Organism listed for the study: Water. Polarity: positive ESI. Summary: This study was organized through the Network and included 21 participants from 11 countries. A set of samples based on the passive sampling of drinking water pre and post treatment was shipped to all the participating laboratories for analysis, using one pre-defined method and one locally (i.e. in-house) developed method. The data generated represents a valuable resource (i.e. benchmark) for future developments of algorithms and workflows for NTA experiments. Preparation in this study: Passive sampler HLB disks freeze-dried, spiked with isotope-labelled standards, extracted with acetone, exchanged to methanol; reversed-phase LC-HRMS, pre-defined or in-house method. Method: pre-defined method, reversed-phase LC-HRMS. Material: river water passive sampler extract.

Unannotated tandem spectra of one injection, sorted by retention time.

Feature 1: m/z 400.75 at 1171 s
89.0569: 89.5; 109.0980: 30.2;
133.0818: 46.0; 164.9187: 45.1;
186.9120: 37.1; 283.2608: 100.0;
327.0801: 25.8; 383.3045: 23.0;
391.2441: 51.8; 399.1697: 36.1

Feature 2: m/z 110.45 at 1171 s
55.0533: 100.0; 58.0641: 95.9;
59.0718: 23.4; 62.9285: 43.7;
65.0360: 43.4; 67.0530: 65.1;
77.0369: 43.2; 79.0521: 39.3;
91.0524: 37.6; 93.0430: 22.1

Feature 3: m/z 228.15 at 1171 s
55.0533: 100.0; 55.0554: 60.5;
57.0693: 74.3; 77.0369: 62.3;
91.0498: 60.0; 91.0524: 62.0;
93.0660: 69.4; 93.0701: 84.8;
107.0490: 57.8; 111.0420: 54.8

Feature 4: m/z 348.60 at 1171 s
89.0582: 12.1; 133.0834: 8.9;
153.0682: 9.8; 210.1105: 16.7;
251.0424: 9.4; 304.2574: 13.6;
304.2622: 15.2; 327.0776: 100.0;
328.0786: 16.5; 328.0837: 18.5

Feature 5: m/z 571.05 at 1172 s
89.0582: 95.1; 133.0818: 100.0;
177.1064: 55.5; 327.1969: 52.6;
371.2231: 56.2; 517.3707: 88.5;
533.3425: 41.7; 533.3555: 39.1;
547.3643: 37.6; 561.3916: 86.9

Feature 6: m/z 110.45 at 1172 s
51.0209: 24.3; 55.0533: 74.2;
58.0641: 100.0; 59.0707: 29.8;
62.9273: 44.7; 65.0360: 32.9;
67.0530: 54.4; 77.0369: 34.9;
79.0521: 35.0; 91.0538: 42.0

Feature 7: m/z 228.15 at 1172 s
55.0523: 96.0; 57.0682: 100.0;
57.0714: 57.9; 69.0681: 63.4;
77.0356: 74.7; 79.0521: 65.5;
79.0546: 51.8; 91.0524: 80.8;
93.0687: 62.0; 105.0670: 63.2

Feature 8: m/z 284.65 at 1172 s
55.0523: 69.6; 57.0693: 100.0;
69.0692: 88.0; 71.0846: 59.9;
83.0864: 75.3; 95.0839: 48.6;
97.0998: 48.5; 121.0987: 49.0;
282.2717: 75.4; 282.2788: 59.3

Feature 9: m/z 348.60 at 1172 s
89.0595: 19.2; 133.0834: 10.6;
210.1065: 23.2; 210.1105: 27.2;
304.2549: 12.3; 304.2598: 16.9;
327.0750: 100.0; 327.0801: 87.6;
328.0735: 14.0; 328.0786: 20.2

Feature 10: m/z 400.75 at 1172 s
89.0582: 54.1; 133.0850: 35.7;
164.9151: 45.9; 164.9187: 59.8;
164.9241: 41.8; 283.2584: 100.0;
283.2655: 90.4; 391.2330: 31.5;
391.2386: 48.5; 391.2441: 33.0

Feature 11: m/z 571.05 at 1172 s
89.0582: 42.8; 133.0834: 100.0;
177.1101: 32.0; 327.1994: 36.3;
371.2231: 52.0; 517.3675: 39.9;
533.3457: 32.2; 556.4433: 17.7;
561.3983: 43.0; 562.4033: 12.9

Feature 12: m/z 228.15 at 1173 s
55.0534: 100.0; 57.0682: 93.4;
77.0382: 60.2; 79.0534: 60.9;
81.0694: 98.3; 91.0512: 85.5;
91.0538: 67.5; 93.0661: 89.6;
93.0702: 79.3; 105.0685: 63.8

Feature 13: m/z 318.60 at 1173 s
89.0569: 100.0; 109.0981: 23.6;
133.0835: 44.8; 133.0867: 33.3;
161.0924: 22.3; 312.3199: 40.6;
312.3248: 52.8; 312.3323: 42.8;
312.3546: 19.5; 312.3645: 22.3

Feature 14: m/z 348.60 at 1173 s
89.0569: 18.4; 89.0609: 12.6;
210.1067: 35.1; 210.1128: 20.6;
251.0471: 14.5; 304.2576: 20.0;
304.2650: 19.4; 327.0753: 92.5;
327.0804: 100.0; 328.0789: 15.5

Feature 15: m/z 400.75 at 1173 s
89.0543: 55.6; 89.0569: 95.2;
133.0819: 41.2; 133.0851: 53.1;
164.9171: 53.3; 164.9207: 69.3;
283.2539: 45.4; 283.2634: 100.0;
283.2705: 42.4; 391.2444: 40.1

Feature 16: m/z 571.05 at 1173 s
89.0583: 23.3; 133.0835: 100.0;
177.1103: 25.7; 327.1972: 22.6;
371.2288: 22.0; 517.3679: 33.5;
518.3710: 10.1; 531.2345: 14.1;
533.3462: 26.4; 561.3954: 29.1

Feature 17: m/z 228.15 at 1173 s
55.0513: 65.5; 55.0544: 79.2;
57.0693: 100.0; 79.0522: 71.0;
81.0681: 64.3; 91.0525: 79.8;
91.0552: 80.8; 93.0675: 87.4;
93.0702: 95.2; 105.0671: 63.3

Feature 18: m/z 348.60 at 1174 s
89.0569: 57.9; 98.9819: 30.7;
133.0835: 19.0; 153.0649: 16.8;
192.0950: 18.7; 210.1087: 40.5;
304.2625: 17.3; 324.3240: 15.4;
327.0779: 100.0; 328.0789: 24.3

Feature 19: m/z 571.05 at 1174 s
89.0596: 51.0; 133.0835: 100.0;
177.1140: 27.6; 327.2023: 44.8;
371.2315: 36.0; 517.3775: 74.6;
518.3742: 25.7; 527.3105: 28.3;
533.3397: 42.3; 561.3954: 52.4

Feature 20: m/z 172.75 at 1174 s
55.0533: 78.1; 67.0530: 100.0;
77.0356: 8.5; 77.0381: 9.1;
79.0533: 17.6; 81.0667: 15.1;
81.0693: 16.8; 83.0825: 9.2;
91.0524: 15.4; 109.0994: 26.5

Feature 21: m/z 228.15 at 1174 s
55.0512: 60.9; 55.0533: 89.0;
57.0682: 100.0; 77.0368: 68.7;
79.0521: 82.4; 81.0667: 61.0;
81.0693: 62.8; 91.0524: 59.8;
93.0673: 91.1; 95.0852: 62.4

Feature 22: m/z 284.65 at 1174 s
55.0512: 100.0; 55.0533: 72.9;
57.0671: 65.6; 57.0692: 76.6;
69.0680: 65.2; 83.0812: 59.9;
83.0838: 60.8; 89.0595: 97.3;
89.0621: 54.8; 201.0435: 54.4

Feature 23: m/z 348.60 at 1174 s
89.0581: 30.1; 98.9790: 18.2;
133.0801: 14.8; 153.0629: 14.3;
164.9222: 15.5; 192.0947: 18.1;
210.1084: 43.4; 304.2572: 17.7;
327.0800: 100.0; 328.0836: 24.9

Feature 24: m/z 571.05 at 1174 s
89.0568: 47.2; 133.0833: 100.0;
177.1119: 28.7; 327.2044: 45.8;
371.2337: 39.0; 517.3704: 61.5;
527.3034: 45.7; 533.3487: 33.9;
561.3813: 28.6; 561.3947: 42.5

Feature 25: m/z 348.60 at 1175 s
89.0568: 40.3; 153.0664: 17.2;
164.9168: 26.4; 210.1064: 52.6;
304.2572: 17.9; 327.0622: 16.6;
327.0774: 100.0; 328.0759: 23.0;
328.0810: 19.1; 328.0861: 22.9

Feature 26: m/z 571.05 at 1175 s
89.0581: 67.2; 133.0833: 92.9;
177.1100: 35.3; 327.2044: 48.6;
371.2256: 42.1; 517.3704: 100.0;
518.3767: 28.1; 527.3066: 79.9;
533.3390: 41.7; 561.3947: 44.7

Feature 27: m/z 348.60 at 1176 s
89.0555: 27.7; 210.1064: 63.8;
210.1105: 68.9; 210.1166: 27.5;
324.3235: 27.2; 327.0749: 95.2;
327.0800: 100.0; 327.0927: 27.0;
328.0785: 47.5; 328.0836: 27.4

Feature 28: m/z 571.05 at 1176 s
89.0568: 27.1; 133.0849: 47.9;
269.1423: 22.0; 327.1993: 24.1;
517.3737: 89.7; 518.3735: 30.3;
527.3034: 100.0; 528.3129: 29.8;
533.3390: 47.5; 561.3947: 34.4

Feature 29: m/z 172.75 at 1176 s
55.0533: 77.1; 57.0692: 10.1;
67.0530: 100.0; 77.0368: 13.8;
79.0521: 20.2; 81.0693: 18.4;
83.0850: 9.7; 91.0524: 18.2;
95.0838: 10.6; 109.0994: 32.0

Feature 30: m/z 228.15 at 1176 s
55.0523: 100.0; 57.0682: 85.2;
67.0518: 69.3; 77.0393: 65.9;
81.0680: 63.7; 91.0510: 63.1;
91.0537: 57.8; 93.0674: 99.6;
105.0670: 55.0; 119.0818: 55.2

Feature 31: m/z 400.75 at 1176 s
89.0582: 31.3; 109.0994: 32.6;
164.9204: 49.5; 180.8888: 31.7;
186.9158: 23.6; 283.2630: 100.0;
311.2982: 31.9; 391.2411: 61.3;
393.2318: 27.5; 399.1808: 25.3

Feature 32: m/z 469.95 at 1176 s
89.0582: 42.3; 133.0833: 65.2;
164.9204: 100.0; 180.8888: 60.0;
283.1732: 57.9; 443.2021: 71.8;
443.2495: 46.8; 457.3152: 46.3;
459.1753: 97.6; 467.3089: 47.3

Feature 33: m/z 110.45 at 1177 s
55.0523: 75.1; 58.0641: 100.0;
59.0707: 25.6; 59.0729: 26.2;
62.9274: 38.2; 65.0372: 34.1;
67.0530: 54.9; 77.0369: 37.0;
79.0534: 32.9; 91.0525: 41.2

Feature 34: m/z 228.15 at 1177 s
55.0534: 88.5; 57.0693: 100.0;
77.0369: 81.3; 79.0521: 50.0;
81.0681: 46.5; 91.0511: 66.1;
91.0538: 57.9; 93.0675: 80.9;
105.0671: 47.3; 105.0699: 48.6

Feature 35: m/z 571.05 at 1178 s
89.0582: 65.6; 133.0835: 77.1;
177.1084: 37.7; 269.1495: 25.8;
327.2022: 61.4; 517.3742: 63.8;
518.3773: 25.6; 527.3040: 100.0;
528.3134: 24.0; 533.3428: 51.6

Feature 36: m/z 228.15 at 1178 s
55.0524: 69.8; 57.0682: 100.0;
77.0369: 63.2; 79.0534: 50.7;
81.0694: 55.4; 91.0512: 55.4;
91.0538: 68.9; 93.0675: 65.2;
93.0702: 63.6; 105.0671: 60.0

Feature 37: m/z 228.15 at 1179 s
55.0524: 100.0; 57.0651: 50.6;
57.0682: 97.5; 67.0519: 60.9;
77.0357: 62.5; 79.0522: 65.8;
81.0681: 57.4; 91.0498: 59.4;
93.0675: 86.3; 215.1236: 49.3

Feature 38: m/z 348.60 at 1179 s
89.0583: 30.2; 98.9819: 26.8;
105.0685: 26.9; 164.9225: 34.4;
210.1087: 81.7; 251.0449: 31.1;
324.3290: 30.8; 327.0779: 100.0;
328.0789: 28.6; 340.3612: 27.4

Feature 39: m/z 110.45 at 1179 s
55.0533: 62.3; 58.0640: 100.0;
59.0718: 28.3; 62.9273: 35.0;
65.0383: 32.5; 67.0518: 50.1;
77.0368: 31.1; 79.0521: 26.6;
80.9720: 18.3; 91.0524: 36.4

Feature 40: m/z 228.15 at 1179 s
55.0533: 81.7; 57.0692: 100.0;
79.0521: 75.2; 81.0680: 63.5;
91.0511: 83.6; 93.0660: 79.0;
93.0687: 85.3; 105.0684: 66.1;
107.0476: 71.3; 119.0834: 68.4

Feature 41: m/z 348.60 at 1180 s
98.9818: 30.6; 164.9187: 32.4;
210.0983: 30.0; 210.1064: 83.4;
210.1105: 74.7; 215.0225: 30.7;
251.0468: 36.9; 327.0699: 62.5;
327.0826: 100.0; 328.0862: 30.6

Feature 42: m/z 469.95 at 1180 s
89.0555: 74.9; 133.0833: 100.0;
164.9205: 52.2; 177.1082: 25.6;
283.1710: 91.3; 284.1734: 24.9;
306.8535: 28.7; 443.2082: 40.0;
457.3213: 23.3; 459.1815: 52.1

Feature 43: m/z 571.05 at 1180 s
89.0568: 53.1; 133.0833: 73.7;
327.2019: 60.8; 517.3770: 85.1;
518.3769: 31.5; 527.3035: 100.0;
528.3033: 26.3; 531.2372: 28.5;
533.3359: 51.8; 535.2309: 40.6

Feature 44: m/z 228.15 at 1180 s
55.0523: 95.5; 57.0692: 100.0;
77.0368: 54.3; 79.0508: 53.3;
81.0680: 57.1; 91.0524: 63.1;
91.0551: 57.7; 93.0660: 53.3;
93.0687: 82.0; 95.0825: 57.0

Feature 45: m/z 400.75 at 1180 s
89.0582: 40.0; 109.0965: 29.6;
164.9169: 75.6; 186.9082: 25.9;
283.2631: 100.0; 311.2983: 44.5;
327.0750: 31.4; 377.2327: 26.7;
391.2523: 54.8; 399.1808: 34.1

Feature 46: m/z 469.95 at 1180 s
89.0555: 67.0; 89.0582: 100.0;
133.0850: 66.9; 164.9151: 74.4;
164.9187: 91.4; 283.1733: 80.5;
283.1780: 92.5; 443.2023: 62.4;
459.1694: 92.3; 459.1875: 77.6

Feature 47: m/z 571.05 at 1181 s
89.0568: 64.0; 133.0833: 100.0;
327.1994: 47.7; 517.3642: 96.1;
518.3769: 35.7; 527.3003: 76.3;
528.3001: 29.5; 531.2469: 32.0;
533.3489: 61.7; 535.2276: 42.2

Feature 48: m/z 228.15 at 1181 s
55.0524: 83.4; 55.0545: 100.0;
57.0672: 73.8; 57.0693: 87.6;
77.0357: 73.2; 79.0522: 56.9;
91.0525: 83.5; 93.0689: 59.4;
105.0657: 59.6; 105.0686: 59.6

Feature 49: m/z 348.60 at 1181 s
89.0583: 26.6; 98.9792: 26.1;
98.9834: 30.3; 105.0671: 26.5;
210.1027: 53.1; 210.1067: 79.4;
215.0228: 28.1; 324.3241: 32.2;
327.0754: 100.0; 328.0714: 26.7

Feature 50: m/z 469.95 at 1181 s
89.0583: 100.0; 133.0852: 84.7;
164.9171: 93.5; 177.1122: 34.4;
180.8948: 45.0; 283.1714: 80.0;
284.1809: 36.6; 306.8539: 34.9;
443.2118: 44.2; 459.1791: 73.2

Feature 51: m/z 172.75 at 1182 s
55.0534: 83.1; 57.0693: 14.0;
67.0531: 100.0; 77.0370: 16.1;
79.0522: 27.4; 81.0681: 27.0;
91.0512: 24.7; 93.0675: 17.4;
105.0686: 12.0; 109.0981: 26.0

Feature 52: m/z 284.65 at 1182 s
55.0524: 13.5; 89.0583: 100.0;
90.0626: 14.0; 95.0826: 9.6;
133.0835: 26.5; 149.0210: 11.6;
164.9207: 10.0; 165.0433: 11.0;
201.0458: 16.7; 279.0923: 12.8

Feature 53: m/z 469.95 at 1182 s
89.0583: 71.9; 133.0852: 60.0;
164.9207: 100.0; 180.8891: 40.1;
184.8834: 31.9; 186.9122: 44.1;
283.1784: 77.4; 443.1970: 78.8;
457.3399: 32.5; 459.1791: 61.2

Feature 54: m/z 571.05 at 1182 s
89.0583: 46.9; 133.0835: 70.5;
164.9171: 38.2; 177.1103: 30.2;
327.1998: 58.5; 517.3745: 100.0;
518.3680: 31.9; 527.3010: 45.6;
531.2379: 35.6; 533.3431: 97.2

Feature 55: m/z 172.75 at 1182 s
55.0523: 68.6; 57.0693: 11.0;
67.0530: 100.0; 77.0369: 14.3;
79.0534: 30.0; 81.0668: 18.4;
91.0525: 22.2; 93.0688: 13.6;
107.0811: 11.0; 109.0995: 28.7

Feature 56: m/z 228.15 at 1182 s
55.0523: 78.6; 55.0544: 58.9;
57.0682: 100.0; 77.0382: 69.9;
79.0521: 57.5; 89.0569: 69.7;
91.0511: 79.6; 91.0552: 63.3;
93.0675: 68.3; 105.0685: 56.2

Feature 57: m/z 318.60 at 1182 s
57.0672: 33.3; 89.0543: 41.7;
89.0583: 50.8; 89.0622: 34.9;
133.0835: 42.7; 161.0906: 36.3;
161.0941: 44.5; 312.3223: 85.4;
312.3273: 100.0; 312.3546: 36.5

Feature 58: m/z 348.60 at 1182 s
89.0569: 63.1; 98.9833: 86.0;
105.0699: 43.0; 210.1087: 95.0;
210.1148: 43.2; 251.0448: 28.9;
327.0626: 28.2; 327.0753: 100.0;
327.0829: 72.2; 328.0890: 39.1

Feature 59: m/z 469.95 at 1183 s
89.0583: 98.0; 133.0851: 72.9;
164.9188: 30.0; 177.1084: 23.9;
177.1121: 22.2; 283.1736: 100.0;
453.3048: 21.2; 457.3277: 19.2;
459.1728: 21.1; 459.1788: 23.8

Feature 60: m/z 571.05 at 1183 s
89.0569: 60.7; 133.0835: 100.0;
177.1121: 34.7; 327.1946: 53.0;
517.3742: 88.9; 517.3934: 45.8;
518.3805: 33.8; 527.3104: 35.8;
531.2408: 30.5; 533.3558: 52.1

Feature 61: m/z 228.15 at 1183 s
55.0534: 82.3; 57.0672: 100.0;
57.0693: 79.0; 77.0357: 60.9;
79.0509: 59.0; 89.0569: 86.6;
89.0596: 76.1; 91.0498: 65.4;
91.0538: 70.1; 93.0688: 92.4

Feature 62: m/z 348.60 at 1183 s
164.9206: 26.5; 192.0988: 27.8;
210.1066: 70.5; 210.1148: 28.8;
324.3188: 26.9; 324.3264: 33.0;
327.0753: 100.0; 327.0803: 77.6;
327.0880: 41.7; 340.3559: 25.1

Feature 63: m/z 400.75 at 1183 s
105.0714: 34.5; 133.0835: 48.7;
133.0899: 33.3; 164.9170: 66.8;
164.9224: 49.9; 164.9260: 35.1;
283.2563: 61.2; 283.2610: 100.0;
391.2416: 54.2; 391.2499: 43.7

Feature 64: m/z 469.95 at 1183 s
89.0583: 78.2; 133.0835: 84.2;
164.9206: 61.5; 164.9314: 33.1;
177.1084: 46.7; 283.1759: 100.0;
443.1849: 31.1; 443.2086: 28.1;
445.2916: 33.6; 459.1758: 65.7

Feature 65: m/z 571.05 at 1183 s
89.0583: 57.6; 133.0835: 83.6;
177.1084: 50.7; 327.1971: 59.5;
517.3678: 100.0; 518.3773: 47.5;
531.2441: 39.7; 533.3364: 64.5;
533.3590: 53.2; 535.2313: 36.2

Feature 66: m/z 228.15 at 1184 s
55.0524: 80.1; 57.0683: 76.9;
77.0369: 58.7; 79.0509: 65.7;
79.0534: 63.5; 81.0669: 48.2;
89.0570: 100.0; 91.0525: 52.8;
93.0675: 69.4; 95.0853: 51.2

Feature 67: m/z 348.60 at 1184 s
98.9806: 21.5; 203.0572: 20.4;
210.1087: 68.4; 210.1128: 58.2;
210.1169: 29.8; 324.3265: 26.5;
327.0728: 99.5; 327.0830: 100.0;
328.0764: 24.8; 328.0866: 26.0

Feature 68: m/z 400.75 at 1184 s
89.0570: 42.4; 105.0671: 51.4;
164.9171: 80.1; 283.2540: 60.4;
283.2611: 77.6; 283.2682: 88.9;
311.2937: 47.5; 391.2417: 100.0;
391.2501: 48.3; 392.2475: 33.9

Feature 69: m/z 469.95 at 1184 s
89.0596: 67.4; 133.0835: 100.0;
164.9171: 71.5; 283.1713: 62.3;
441.2751: 47.4; 443.1939: 42.6;
445.2917: 47.4; 449.2641: 42.6;
457.3279: 46.8; 459.1790: 68.5

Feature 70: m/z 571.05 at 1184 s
89.0570: 68.9; 133.0835: 100.0;
164.9207: 39.0; 327.1972: 63.1;
512.4084: 31.2; 517.3648: 83.1;
518.3775: 29.4; 527.3171: 31.0;
531.2346: 46.9; 533.3560: 46.3

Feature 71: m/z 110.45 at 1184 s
55.0534: 45.9; 58.0641: 100.0;
59.0707: 24.6; 62.9274: 33.0;
65.0372: 29.2; 67.0531: 40.7;
77.0369: 24.2; 79.0522: 23.1;
80.9721: 19.4; 91.0539: 34.8

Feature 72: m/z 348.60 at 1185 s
57.0683: 17.7; 98.9792: 23.9;
98.9820: 21.2; 98.9848: 19.6;
164.9189: 24.4; 210.1087: 59.5;
210.1128: 42.8; 215.0228: 18.5;
327.0652: 24.2; 327.0779: 100.0

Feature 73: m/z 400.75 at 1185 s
89.0583: 49.2; 133.0851: 31.1;
164.9171: 63.9; 180.8985: 29.1;
239.1451: 36.0; 283.2611: 100.0;
311.2912: 31.8; 327.0779: 38.2;
391.2501: 63.9; 399.1729: 31.9

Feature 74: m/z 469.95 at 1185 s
89.0583: 78.3; 133.0819: 100.0;
133.0851: 82.2; 164.9171: 74.6;
180.8929: 48.0; 283.1713: 71.8;
283.1760: 66.1; 445.3006: 47.0;
459.1760: 51.9; 459.1850: 55.5

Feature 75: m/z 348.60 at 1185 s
164.9171: 15.7; 210.1088: 36.6;
210.1149: 25.8; 215.0208: 16.1;
324.3266: 16.1; 327.0729: 100.0;
327.0779: 95.2; 327.0881: 46.3;
328.0790: 27.7; 328.0841: 16.9

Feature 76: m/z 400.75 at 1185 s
89.0570: 100.0; 133.0803: 48.4;
133.0851: 64.3; 164.9171: 62.1;
164.9225: 51.6; 239.1451: 50.2;
239.1516: 41.3; 283.2611: 93.4;
283.2682: 58.7; 391.2473: 44.5

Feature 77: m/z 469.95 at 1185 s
89.0583: 61.5; 133.0835: 100.0;
164.9207: 62.7; 283.1690: 87.0;
283.1784: 95.1; 441.2309: 44.9;
443.2029: 45.6; 445.2948: 57.2;
448.2888: 46.5; 459.1851: 80.8

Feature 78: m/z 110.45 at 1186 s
55.0534: 63.0; 58.0641: 100.0;
59.0718: 21.8; 62.9274: 42.0;
65.0372: 29.7; 67.0531: 40.1;
77.0370: 33.0; 79.0534: 29.0;
80.9721: 17.1; 91.0539: 31.5

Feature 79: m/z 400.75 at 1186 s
164.9153: 44.0; 164.9189: 65.1;
164.9225: 54.6; 283.2564: 48.7;
283.2635: 100.0; 283.2706: 36.5;
311.2987: 35.0; 391.2307: 36.0;
391.2390: 50.1; 391.2473: 37.1

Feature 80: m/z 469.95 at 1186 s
89.0583: 98.7; 133.0835: 85.9;
164.9189: 60.0; 177.1122: 41.2;
283.1761: 100.0; 443.1970: 28.4;
443.3418: 23.7; 445.2918: 50.2;
457.3249: 28.8; 459.1791: 56.8

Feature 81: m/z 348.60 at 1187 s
88.0713: 15.4; 210.1085: 51.9;
210.1126: 36.9; 215.0266: 16.5;
304.2598: 20.6; 304.2646: 15.6;
327.0623: 19.8; 327.0724: 100.0;
327.0775: 99.9; 328.0837: 24.8

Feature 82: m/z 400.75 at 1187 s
89.0569: 27.1; 133.0834: 39.1;
164.9151: 59.5; 164.9223: 50.4;
283.2584: 100.0; 283.2655: 74.1;
385.2914: 28.7; 391.2385: 60.1;
391.2524: 32.9; 399.1808: 27.1

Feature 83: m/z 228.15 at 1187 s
55.0523: 85.0; 57.0682: 100.0;
77.0356: 63.9; 79.0521: 97.3;
89.0595: 80.7; 91.0511: 63.7;
91.0538: 65.2; 93.0660: 60.7;
93.0687: 87.3; 105.0699: 54.2

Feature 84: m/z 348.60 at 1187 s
164.9187: 18.0; 210.1065: 43.9;
210.1105: 44.4; 233.0321: 15.4;
304.2500: 15.7; 304.2598: 34.4;
327.0775: 100.0; 328.0710: 16.9;
328.0786: 21.6; 328.0837: 18.2

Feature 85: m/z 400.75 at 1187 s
164.9205: 82.9; 184.8889: 30.2;
186.9120: 34.8; 283.2631: 100.0;
311.3008: 37.2; 385.2390: 28.7;
385.2859: 51.3; 385.3024: 42.2;
391.2357: 88.4; 399.2089: 30.5

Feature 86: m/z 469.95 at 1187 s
89.0582: 53.1; 133.0817: 100.0;
133.0850: 92.5; 164.9187: 40.4;
177.1101: 39.0; 283.1757: 73.6;
445.2883: 45.5; 445.3001: 43.0;
459.1755: 43.7; 459.1815: 39.5

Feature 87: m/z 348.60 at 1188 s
210.1067: 61.0; 210.1108: 33.5;
210.1148: 21.8; 304.2601: 33.8;
304.2650: 29.8; 327.0652: 39.4;
327.0728: 85.4; 327.0779: 100.0;
328.0790: 22.6; 328.0866: 19.9

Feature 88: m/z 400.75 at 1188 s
89.0570: 48.5; 133.0819: 57.1;
164.9171: 78.7; 164.9207: 67.3;
239.1473: 57.8; 283.2611: 81.0;
283.2658: 85.7; 385.2863: 46.7;
385.2946: 71.7; 391.2445: 100.0

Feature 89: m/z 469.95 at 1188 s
89.0583: 100.0; 133.0835: 88.0;
164.9207: 55.4; 177.1140: 28.4;
283.1713: 92.1; 443.2087: 42.2;
445.2888: 41.9; 445.3006: 56.7;
446.2965: 26.3; 459.1850: 54.5

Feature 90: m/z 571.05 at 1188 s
133.0835: 100.0; 164.9171: 41.0;
177.1084: 48.1; 327.1947: 52.3;
327.2074: 62.8; 371.2262: 54.3;
515.2755: 33.4; 517.3585: 44.3;
517.3712: 44.8; 531.2476: 40.7

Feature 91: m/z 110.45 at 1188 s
55.0534: 54.2; 58.0641: 100.0;
59.0718: 27.9; 62.9274: 33.7;
65.0372: 31.8; 67.0531: 37.4;
77.0369: 28.1; 79.0534: 31.6;
80.9721: 16.8; 91.0525: 32.5

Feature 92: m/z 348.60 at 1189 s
164.9189: 21.6; 210.1087: 70.7;
304.2528: 32.0; 304.2601: 34.3;
304.2699: 20.2; 327.0754: 100.0;
327.0804: 95.1; 328.0764: 26.5;
328.0815: 23.8; 328.0866: 20.5

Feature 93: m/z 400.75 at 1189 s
89.0583: 38.7; 133.0835: 48.1;
164.9189: 80.0; 180.8948: 35.2;
283.2634: 89.8; 311.2838: 35.8;
327.0779: 30.1; 385.2918: 70.6;
386.2955: 34.1; 391.2417: 100.0

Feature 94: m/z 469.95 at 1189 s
89.0570: 48.2; 133.0819: 50.0;
164.9207: 77.1; 283.1760: 100.0;
443.1851: 36.5; 443.2087: 46.0;
443.2206: 36.9; 445.2858: 64.3;
459.1610: 37.5; 459.1850: 67.2

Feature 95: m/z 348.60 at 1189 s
98.9805: 14.3; 210.1086: 53.1;
210.1167: 20.4; 304.2599: 48.5;
324.3288: 15.6; 327.0751: 100.0;
327.0802: 82.9; 327.0878: 42.7;
328.0812: 33.3; 339.2275: 15.4

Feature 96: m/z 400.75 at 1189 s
164.9151: 60.0; 164.9205: 69.1;
283.2585: 68.5; 283.2632: 100.0;
283.2679: 48.9; 385.2860: 59.4;
385.2915: 85.0; 385.2970: 56.8;
391.2414: 71.5; 391.2469: 49.8

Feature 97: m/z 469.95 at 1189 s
89.0595: 93.7; 133.0850: 100.0;
164.9151: 66.2; 177.1064: 36.3;
180.8946: 53.3; 283.1663: 95.8;
443.2143: 54.6; 443.3236: 41.2;
445.2943: 80.3; 459.1786: 76.3

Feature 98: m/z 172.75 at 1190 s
55.0534: 81.0; 67.0530: 100.0;
69.0681: 11.2; 77.0357: 15.7;
79.0534: 19.3; 81.0668: 16.8;
81.0693: 20.2; 91.0538: 22.1;
93.0674: 15.8; 109.0995: 29.5

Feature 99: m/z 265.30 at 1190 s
55.0544: 8.3; 57.0682: 32.4;
71.0822: 11.6; 71.0846: 11.8;
71.0870: 10.3; 102.0897: 16.9;
158.1517: 100.0; 159.1543: 12.8;
256.2629: 23.2; 256.2944: 8.0

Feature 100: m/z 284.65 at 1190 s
55.0523: 49.2; 57.0671: 47.1;
57.0693: 40.6; 69.0669: 41.6;
69.0693: 50.1; 83.0851: 29.3;
89.0582: 100.0; 133.0818: 31.3;
201.0436: 28.7; 282.2765: 29.8
